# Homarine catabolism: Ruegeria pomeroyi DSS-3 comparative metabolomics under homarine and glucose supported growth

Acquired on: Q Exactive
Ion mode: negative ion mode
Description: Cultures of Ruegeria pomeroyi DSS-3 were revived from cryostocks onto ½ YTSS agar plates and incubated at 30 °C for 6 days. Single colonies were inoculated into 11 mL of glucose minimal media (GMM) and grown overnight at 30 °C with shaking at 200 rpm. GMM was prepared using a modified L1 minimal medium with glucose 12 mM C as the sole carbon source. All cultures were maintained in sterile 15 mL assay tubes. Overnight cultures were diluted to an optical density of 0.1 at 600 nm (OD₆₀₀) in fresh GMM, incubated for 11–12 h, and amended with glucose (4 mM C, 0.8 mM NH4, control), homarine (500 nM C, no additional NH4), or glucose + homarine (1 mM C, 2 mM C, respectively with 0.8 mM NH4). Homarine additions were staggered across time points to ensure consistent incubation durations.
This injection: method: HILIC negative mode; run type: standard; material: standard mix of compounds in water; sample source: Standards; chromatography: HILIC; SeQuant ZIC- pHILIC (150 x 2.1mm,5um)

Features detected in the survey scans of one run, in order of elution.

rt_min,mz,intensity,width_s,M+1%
24.62,93.019,7.9e4,13,-
24.62,279.074,7.0e4,5,-
24.62,152.034,7.0e4,13,-
24.62,226.047,6.9e4,10,-
24.64,124.059,6.5e4,14,-
24.64,155.057,6.1e4,5,-
24.65,123.030,2.0e5,9,-
24.65,85.998,8.9e4,32,-
24.65,151.070,7.5e4,37,-
24.65,156.942,7.3e4,5,-
24.65,140.009,6.6e4,19,-
24.67,118.013,1.0e5,47,-
24.67,121.059,5.4e4,5,-
24.68,99.044,7.7e4,6,-
24.68,241.058,5.6e4,5,-
24.68,192.972,4.7e4,9,-
24.70,195.041,7.2e4,6,-
24.71,89.023,1.7e5,22,-
24.71,214.081,8.3e4,27,-
24.71,272.924,7.8e4,7,-
24.71,127.039,5.4e4,7,-
24.73,167.045,3.1e5,77,-
24.73,99.027,2.1e5,54,-
24.73,259.095,5.2e4,10,-
24.74,196.072,1.8e5,70,-
24.74,106.016,1.4e5,13,-
24.74,164.065,9.0e4,14,-
24.74,193.036,8.8e4,9,-
24.74,208.084,6.7e4,8,-
24.74,211.047,5.5e4,8,-
24.76,137.046,3.2e5,6,-
24.76,260.079,7.9e4,17,-
24.76,68.024,7.1e4,6,-
24.76,180.060,6.1e4,6,-
24.76,123.914,4.8e4,5,-
24.77,135.038,1.5e5,14,-
24.77,150.049,7.0e4,8,-
24.77,118.965,5.4e4,5,-
24.77,204.077,5.3e4,14,-
24.77,112.059,4.6e4,7,-
24.79,234.099,8.6e4,11,-
24.79,111.027,7.9e4,5,-
24.79,264.074,6.9e4,18,-
24.79,172.036,6.0e4,15,-
24.79,103.029,5.5e4,13,-
24.80,191.975,9.9e4,8,-
24.80,84.044,7.7e4,28,-
24.80,82.960,6.5e4,30,-
24.80,145.040,6.2e4,10,-
24.82,123.030,2.5e5,6,-
24.82,125.054,7.3e4,18,-
24.82,201.041,6.9e4,8,-
24.82,256.236,6.2e4,4,-
24.82,205.036,5.3e4,7,-
24.83,200.067,8.7e4,35,-
24.83,141.001,7.4e4,14,-
24.83,253.058,7.4e4,11,-
24.83,271.095,7.1e4,8,-
24.83,275.090,6.2e4,12,-
24.85,151.033,8.2e4,7,-
24.85,115.022,6.5e4,14,-
24.86,104.024,2.9e5,67,-
24.86,250.095,8.3e4,14,-
24.86,167.065,8.1e4,36,-
24.86,174.078,7.8e4,14,-
24.86,333.095,6.4e4,8,-
24.86,146.046,6.1e4,13,-
24.88,164.057,9.1e4,6,-
24.89,290.089,7.7e4,6,-
24.89,158.056,6.7e4,7,-
24.89,120.971,6.6e4,29,-
24.89,223.047,4.8e4,6,-
24.89,169.051,4.4e4,5,-
24.91,195.052,2.1e5,35,-
24.91,162.078,7.9e4,15,-
24.91,216.052,7.5e4,7,-
24.91,229.073,7.1e4,4,-
24.91,152.082,5.4e4,4,-
24.92,156.041,3.1e5,78,-
24.92,167.057,2.6e5,80,-
24.92,123.030,2.1e5,6,-
24.92,151.070,7.6e4,10,-
24.92,252.074,6.6e4,5,-
24.94,170.056,2.9e5,65,-
24.94,151.062,2.7e5,85,-
24.95,194.057,3.3e5,66,-
